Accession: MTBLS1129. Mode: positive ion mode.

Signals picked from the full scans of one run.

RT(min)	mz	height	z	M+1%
2.71	638.976	7.7e3	3	64
2.71	915.446	7.3e3	-	-
2.71	830.802	6.8e3	-	-
2.71	953.702	6.5e3	2	85
2.71	755.364	6.5e3	-	-
2.71	957.446	6.0e3	-	-
2.71	915.193	6.0e3	2	82
2.71	770.955	5.5e3	-	-
2.71	630.697	5.4e3	-	-
2.71	763.766	5.3e3	-	-
2.71	330.202	5.1e3	-	-
2.71	461.766	4.9e3	-	-
2.71	774.547	4.6e3	-	-
2.71	873.171	4.4e3	-	-
2.71	762.967	4.2e3	-	-
2.71	963.441	4.0e3	-	-
2.71	645.472	4.0e3	-	-
2.71	773.752	3.8e3	-	-
2.71	958.443	8.8e3	-	-
2.71	767.165	8.5e3	-	-
2.71	638.968	7.8e3	3	63
2.71	763.160	7.4e3	-	-
2.71	953.958	6.0e3	2	71
2.71	793.583	5.8e3	-	-
2.71	684.360	5.0e3	-	-
2.72	279.096	1.3e4	-	-
2.72	749.120	6.0e3	2	110
2.72	557.198	5.9e3	-	-
2.72	570.468	5.0e3	2	42
2.72	755.566	4.7e3	-	-
2.72	570.640	4.5e3	-	-
2.72	684.564	4.4e3	-	-
2.72	749.371	8.1e3	-	-
2.73	405.170	2.7e4	1	18
2.73	735.960	1.9e4	-	-
2.73	919.947	1.1e4	-	-
2.73	736.566	1.1e4	-	-
2.73	919.700	1.0e4	2	91
2.73	920.442	6.0e3	-	-
2.73	573.305	4.8e3	2	61
2.73	736.166	2.2e4	-	-
2.73	743.755	6.4e3	-	-
2.73	919.455	5.7e3	-	-
2.73	743.553	5.0e3	-	-
2.73	409.181	4.8e3	-	-
2.73	743.952	4.5e3	-	-
2.74	478.492	8.2e3	-	-
2.74	735.759	8.0e3	1	62
2.74	721.961	4.9e3	-	-
2.74	721.750	4.5e3	-	-
2.74	792.391	4.3e3	-	-
2.75	255.945	1.6e4	-	-
2.75	478.240	9.8e3	2	59
2.75	257.975	5.8e3	1	23
2.75	792.143	5.4e3	-	-
2.75	637.310	3.8e3	-	-
2.75	538.784	1.5e4	-	-
2.75	300.199	1.4e4	2	32
2.75	415.255	9.4e3	-	-
2.75	263.138	5.1e3	-	-
2.75	539.283	4.5e3	-	-
2.76	599.389	2.7e4	1	33
2.76	538.535	9.4e3	2	85
2.76	360.238	5.8e3	-	-
2.76	343.128	9.6e3	1	17
2.76	688.769	6.8e3	2	55
2.77	273.955	7.3e3	-	-
2.78	272.933	9.2e3	-	-
2.78	248.223	1.8e4	1	14
2.78	911.941	4.8e3	2	95
2.78	397.228	4.6e3	2	56
2.79	218.151	8.2e3	-	-
2.79	441.786	6.3e3	2	47
2.80	176.554	5.1e3	-	-
2.80	236.070	4.1e3	-	-
2.80	255.942	1.5e4	-	-
2.80	272.936	9.4e3	-	-
2.80	640.338	8.2e3	-	-
2.80	257.979	5.6e3	-	-
2.81	640.137	9.6e3	-	-
2.81	533.619	5.4e3	3	55
2.81	640.537	5.0e3	-	-
2.81	533.450	4.6e3	3	84
2.81	639.942	4.4e3	-	-
2.82	185.114	6.0e3	-	-
2.84	476.304	3.3e4	-	-
2.84	481.262	2.4e4	1	20
2.84	459.277	5.2e3	1	26
2.84	308.482	5.8e3	-	-
2.85	307.483	2.7e4	2	23
2.85	432.001	1.2e4	-	-
2.85	597.990	6.8e3	1	27
2.85	299.493	4.8e3	-	-
2.85	431.995	1.2e4	-	-
2.85	609.117	5.2e3	-	-
2.86	609.320	4.4e3	-	-
2.86	760.896	4.2e3	-	-
2.86	608.925	6.4e3	-	-
2.87	439.155	2.5e4	-	-
2.87	440.164	4.3e3	-	-
2.87	594.948	3.8e3	3	68
2.87	565.605	1.3e4	3	117
2.87	393.201	7.4e3	2	40
2.87	393.452	6.0e3	-	-
2.89	516.311	1.2e4	-	-
2.90	475.323	5.6e3	-	-
2.90	272.933	9.2e3	-	-
2.91	520.331	2.3e4	1	24
2.91	525.287	1.4e4	1	28
2.91	273.951	6.2e3	-	-
2.92	215.092	5.8e3	-	-
2.93	257.975	6.1e3	-	-
2.93	236.999	5.8e3	-	-
2.94	506.505	4.8e3	-	-
2.94	506.761	4.4e3	2	40
2.94	506.512	3.8e3	-	-
2.95	118.122	7.4e3	-	-
2.96	199.187	5.4e3	-	-
2.96	255.942	1.5e4	-	-
2.97	569.309	1.0e4	-	-
2.97	565.360	4.0e3	-	-
2.99	459.481	4.6e3	2	31
2.99	459.229	4.5e3	-	-
3.00	666.350	1.0e4	-	-
3.00	666.747	8.3e3	-	-
3.00	666.143	5.9e3	-	-
3.00	257.975	5.8e3	-	-
3.00	555.627	5.4e3	-	-
3.00	555.459	4.8e3	3	67
3.00	666.953	4.2e3	-	-
3.00	265.223	1.3e4	-	-
3.00	183.184	8.3e3	-	-
3.02	241.981	3.5e4	-	-
3.02	88.952	3.0e4	-	-
3.02	198.940	1.8e4	-	-
3.02	188.918	1.4e4	-	-
3.02	318.877	1.4e4	-	-
3.02	151.034	1.0e4	-	-
3.02	280.097	9.7e3	-	-
3.02	231.907	9.5e3	-	-
3.02	273.955	8.9e3	-	-
3.02	100.111	7.6e3	-	-
3.02	77.037	7.0e3	-	-
3.02	120.078	5.8e3	-	-
3.03	126.990	5.9e3	-	-
3.03	255.945	1.6e4	-	-
3.03	608.384	1.1e4	-	-
3.03	179.063	4.4e3	-	-
3.05	463.215	9.0e3	-	-
3.06	551.897	9.6e3	-	-
3.06	551.494	7.8e3	-	-
3.06	552.098	5.5e3	-	-
3.06	689.116	4.1e3	-	-
3.07	551.693	1.2e4	-	-
3.07	689.365	6.3e3	-	-
3.08	126.994	5.3e3	-	-
3.09	652.413	6.4e3	-	-
3.09	336.165	5.8e3	1	31
3.09	90.526	4.4e3	-	-
3.09	326.063	4.4e3	-	-
3.10	257.979	5.2e3	-	-
3.10	326.069	3.8e3	-	-
3.11	126.990	5.4e3	-	-
3.11	463.214	2.1e4	1	19
3.11	243.206	1.8e4	-	-
3.11	255.945	1.5e4	-	-
3.12	470.760	7.8e3	2	61
3.14	218.977	4.5e3	-	-
3.14	273.166	1.7e4	1	12
3.14	696.434	5.1e3	-	-
3.15	301.071	3.9e3	-	-
3.15	229.142	2.0e4	-	-
3.15	419.187	1.8e4	1	16
3.15	240.089	4.8e3	-	-
3.15	173.080	4.1e3	-	-
3.16	229.139	2.0e4	-	-
3.16	217.107	8.5e3	-	-
3.16	273.955	5.3e3	-	-
3.16	126.994	5.3e3	-	-
3.17	204.104	5.3e3	-	-
3.18	241.102	1.6e4	-	-
3.20	255.942	1.5e4	-	-
3.20	273.951	5.6e3	-	-
3.20	257.975	5.2e3	-	-
3.21	286.227	3.6e4	2	33
3.21	430.242	2.2e4	1	29
3.21	218.974	4.8e3	-	-
3.21	188.068	4.7e3	-	-
3.21	184.002	1.5e4	-	-
3.22	271.114	5.6e3	-	-
3.23	318.225	4.4e3	-	-
3.23	560.967	5.2e3	3	89
3.24	255.945	1.5e4	-	-
3.25	645.593	1.0e4	2	47
3.25	645.339	7.6e3	2	106
3.25	860.453	6.0e3	-	-
3.25	626.836	4.9e3	-	-
3.25	860.789	4.6e3	-	-
3.25	655.086	3.8e3	-	-
3.25	695.763	1.0e4	-	-
3.25	579.968	6.3e3	3	81
3.25	580.311	4.6e3	-	-
3.25	174.128	4.3e3	-	-
3.25	633.341	4.0e3	-	-
3.26	259.203	2.1e4	-	-
3.26	695.962	1.1e4	-	-
3.26	696.162	8.0e3	-	-
3.26	580.135	6.0e3	-	-
3.26	622.844	5.3e3	-	-
3.26	696.360	5.2e3	-	-
3.26	257.979	5.2e3	-	-
3.26	869.446	4.0e3	2	54
3.26	259.199	2.4e4	-	-
3.26	695.557	6.5e3	1	48
3.26	580.144	5.7e3	-	-
3.26	427.882	4.5e3	3	75
3.26	641.330	3.8e3	2	60
3.27	203.064	1.2e4	1	14
3.27	257.975	5.3e3	-	-
3.27	567.293	4.8e3	2	69
3.27	666.349	5.6e3	2	77
3.28	236.999	6.3e3	-	-
3.28	149.045	4.1e3	-	-
3.29	256.168	4.6e3	-	-
3.30	299.108	1.9e4	1	13
3.30	315.073	3.8e3	-	-
3.31	406.653	3.8e3	-	-
3.31	744.865	2.2e4	-	-
3.31	682.879	1.1e4	-	-
3.31	683.047	5.6e3	-	-
3.31	748.228	4.2e3	-	-
3.32	819.152	3.0e4	-	-
3.32	744.683	2.8e4	-	-
3.32	909.943	2.1e4	-	-
3.32	819.351	1.8e4	-	-
3.32	910.281	1.3e4	-	-
3.32	819.552	7.6e3	-	-
3.32	910.392	7.0e3	-	-
3.32	914.272	5.6e3	-	-
3.32	910.500	4.3e3	-	-
3.32	910.167	1.7e4	-	-
3.32	910.049	1.6e4	-	-
3.32	285.131	1.2e4	-	-
3.32	745.052	1.2e4	-	-
3.32	830.842	8.1e3	-	-
3.32	996.606	6.7e3	-	-
3.32	914.387	4.8e3	-	-
3.32	996.713	4.6e3	-	-
3.32	247.086	4.4e3	-	-
3.32	218.977	4.3e3	-	-
3.33	819.048	3.2e4	-	-
3.33	185.114	2.4e4	-	-
3.33	766.857	1.8e4	-	-
3.33	910.058	1.8e4	-	-
3.33	651.133	1.6e4	-	-
3.33	906.013	1.2e4	-	-
3.33	279.092	8.7e3	-	-
3.33	651.289	8.2e3	-	-
3.33	752.398	5.1e3	2	46
3.33	664.875	4.4e3	-	-
3.33	713.947	4.1e3	-	-
3.33	822.848	4.1e3	-	-
3.33	752.642	4.1e3	-	-
3.33	705.395	2.7e4	-	-
3.33	906.099	9.1e3	-	-
3.33	361.139	7.1e3	-	-
3.33	714.735	6.7e3	-	-
3.33	906.286	6.5e3	-	-
3.33	857.474	5.2e3	-	-
3.34	126.995	4.7e3	-	-
3.35	240.150	2.0e4	1	17
3.35	772.602	5.0e3	-	-
3.36	846.270	3.3e4	-	-
3.36	846.570	9.2e3	-	-
3.36	745.045	6.4e3	-	-
3.36	177.955	6.4e3	-	-
3.36	779.614	5.8e3	-	-
3.36	944.176	5.7e3	-	-
3.36	944.072	4.4e3	3	89
3.36	850.162	3.8e3	-	-
3.36	939.959	3.3e4	-	-
3.36	940.069	3.2e4	-	-
3.36	939.847	2.8e4	3	98
3.36	940.296	2.0e4	-	-
3.36	940.405	1.2e4	-	-
3.36	942.393	6.3e3	-	-
3.36	944.060	5.3e3	-	-
3.36	944.290	5.2e3	-	-
3.36	772.877	4.9e3	-	-
3.36	273.951	4.5e3	-	-
3.36	848.269	4.2e3	-	-
3.37	846.470	1.6e4	-	-
3.37	942.407	6.0e3	-	-
3.37	257.135	4.1e3	-	-
3.37	940.626	4.7e3	-	-
3.37	257.979	4.5e3	-	-
3.37	849.967	4.4e3	-	-
3.38	998.878	1.2e4	-	-
3.38	998.438	7.9e3	-	-
3.38	998.689	1.7e4	-	-
3.38	126.991	4.3e3	-	-
3.39	887.947	7.4e3	-	-
3.39	838.046	4.4e3	-	-
3.39	688.347	3.8e3	-	-
3.39	922.954	3.6e4	-	-
3.39	830.861	3.1e4	-	-
3.39	692.385	2.6e4	-	-
3.39	834.253	1.8e4	-	-
3.39	926.833	1.5e4	-	-
3.39	926.610	1.3e4	3	98
3.39	834.352	1.3e4	-	-
3.39	831.059	1.1e4	-	-
3.39	834.454	1.0e4	-	-
3.39	834.559	8.2e3	-	-
3.39	927.170	7.2e3	-	-
3.39	924.833	6.2e3	3	119
3.39	923.287	5.4e3	-	-
3.39	783.676	5.1e3	-	-
3.39	834.754	5.0e3	-	-
3.39	888.062	4.9e3	-	-
3.39	757.138	4.6e3	-	-
3.39	837.943	4.5e3	-	-
3.39	783.424	4.3e3	-	-
3.40	692.303	3.6e4	-	-
3.40	692.470	1.8e4	-	-
3.40	834.153	1.5e4	-	-
3.40	755.510	1.5e4	-	-
3.40	926.714	1.3e4	-	-
3.40	927.061	1.0e4	-	-
3.40	832.555	7.6e3	-	-
3.40	836.449	4.7e3	-	-
3.40	929.052	4.2e3	-	-
3.41	692.557	1.0e4	-	-
3.41	925.279	4.9e3	-	-
3.41	783.551	4.5e3	-	-
3.41	923.168	9.4e3	-	-
3.43	203.063	1.6e4	-	-
3.43	760.584	6.5e3	-	-
3.46	218.974	4.7e3	-	-
3.48	255.945	1.4e4	-	-
3.48	304.247	1.0e4	1	18
3.49	218.151	6.1e3	-	-
3.49	229.142	5.6e3	-	-
3.49	723.803	4.0e3	-	-
3.49	273.951	4.7e3	-	-
3.50	284.119	2.0e4	1	21
3.50	331.208	1.0e4	-	-
3.51	98.984	4.9e3	-	-
3.51	282.907	3.9e3	-	-
3.52	316.053	1.7e4	-	-
3.52	188.919	1.4e4	-	-
3.52	318.877	1.3e4	-	-
3.52	231.907	1.1e4	-	-
3.52	280.094	8.2e3	-	-
3.52	273.955	7.6e3	-	-
3.52	77.039	6.3e3	-	-
3.52	259.992	6.1e3	-	-
3.52	255.942	1.6e4	-	-
3.52	239.966	9.3e3	-	-
3.53	272.933	9.7e3	-	-
3.54	177.952	6.5e3	-	-
3.54	193.130	7.4e3	-	-
3.55	257.975	5.3e3	-	-
3.55	712.376	4.3e3	-	-
3.56	678.576	5.9e3	-	-
3.56	678.769	5.9e3	-	-
3.56	486.490	4.1e3	-	-
3.57	648.767	4.2e3	2	61
3.60	126.991	5.4e3	-	-
3.60	695.881	7.7e3	2	77
3.60	476.907	5.8e3	3	63
3.60	706.867	3.9e3	2	81
3.61	236.164	5.7e3	-	-
3.61	714.855	4.0e3	2	80
3.61	218.977	4.4e3	-	-
3.62	217.104	6.0e3	-	-
3.62	149.059	1.6e4	1	10
3.62	295.048	5.0e3	-	-
3.63	646.328	1.0e4	2	100
3.63	312.150	5.0e3	-	-
3.63	861.423	4.8e3	3	129
3.63	646.575	1.5e4	2	49
3.63	862.089	4.8e3	-	-
3.63	257.975	4.5e3	-	-
3.63	671.010	4.1e3	3	64
3.64	123.040	1.4e4	-	-
3.65	234.203	4.4e3	-	-
3.65	768.422	1.3e4	1	12
3.65	921.904	9.9e3	-	-
3.65	331.205	9.6e3	1	17
3.65	768.251	9.1e3	3	112
3.65	922.097	8.5e3	-	-
3.65	768.756	8.3e3	-	-
3.65	921.706	6.9e3	-	-
3.66	922.302	5.9e3	-	-
3.67	282.903	3.8e3	-	-
3.68	884.678	1.2e4	-	-
3.68	884.472	9.4e3	1	23
3.68	279.092	9.3e3	-	-
3.68	885.077	6.7e3	-	-
